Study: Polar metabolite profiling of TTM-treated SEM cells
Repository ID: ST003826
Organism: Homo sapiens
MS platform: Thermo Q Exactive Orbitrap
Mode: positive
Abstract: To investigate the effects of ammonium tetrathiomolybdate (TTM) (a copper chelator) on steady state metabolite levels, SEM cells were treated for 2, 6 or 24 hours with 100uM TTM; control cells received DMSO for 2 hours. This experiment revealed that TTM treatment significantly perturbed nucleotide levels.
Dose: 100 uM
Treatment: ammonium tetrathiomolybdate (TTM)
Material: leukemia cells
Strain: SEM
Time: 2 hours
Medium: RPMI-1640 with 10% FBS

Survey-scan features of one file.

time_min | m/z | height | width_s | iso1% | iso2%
11.93 | 265.076 | 8.7e4 | 15 | - | -
11.95 | 215.081 | 7.2e5 | 12 | - | -
11.95 | 712.508 | 1.1e5 | 9 | - | -
11.95 | 142.939 | 8.8e4 | 13 | - | -
11.95 | 295.086 | 7.8e4 | 9 | - | -
11.95 | 428.105 | 7.4e4 | 29 | - | -
11.99 | 320.062 | 2.3e5 | 23 | - | -
11.99 | 365.120 | 1.3e5 | 16 | - | -
11.99 | 271.046 | 8.9e4 | 26 | - | -
11.99 | 292.983 | 7.8e4 | 9 | - | -
11.99 | 524.127 | 7.7e4 | 48 | - | -
12.01 | 334.114 | 1.6e5 | 18 | - | -
12.01 | 310.009 | 9.8e4 | 14 | - | -
12.01 | 359.061 | 8.1e4 | 49 | - | -
12.01 | 378.067 | 7.9e4 | 38 | - | -
12.01 | 169.170 | 7.7e4 | 213 | - | -
12.05 | 97.992 | 1.3e5 | 68 | - | -
12.05 | 252.145 | 7.7e4 | 218 | - | -
12.07 | 505.961 | 3.4e5 | 21 | - | -
12.07 | 139.018 | 3.1e5 | 400 | - | -
12.07 | 368.083 | 2.6e5 | 25 | - | -
12.07 | 356.083 | 1.8e5 | 32 | - | -
12.07 | 285.040 | 1.1e5 | 14 | - | -
12.09 | 269.062 | 1.7e5 | 15 | - | -
12.10 | 205.035 | 2.2e5 | 11 | - | -
12.10 | 206.067 | 2.1e5 | 19 | - | -
12.12 | 245.027 | 5.8e5 | 15 | - | -
12.12 | 240.072 | 3.4e5 | 14 | - | -
12.12 | 350.073 | 2.8e5 | 22 | - | -
12.12 | 341.004 | 1.5e5 | 20 | - | -
12.12 | 505.977 | 1.1e5 | 21 | - | -
12.12 | 115.039 | 9.6e4 | 72 | - | -
12.12 | 272.039 | 7.6e4 | 13 | - | -
12.12 | 362.986 | 7.5e4 | 14 | - | -
12.14 | 331.078 | 3.1e5 | 16 | - | -
12.14 | 322.994 | 2.5e5 | 28 | - | -
12.14 | 390.066 | 1.3e5 | 28 | - | -
12.14 | 261.001 | 9.6e4 | 13 | - | -
12.16 | 125.071 | 8.1e5 | 77 | - | -
12.16 | 422.094 | 1.5e5 | 125 | - | -
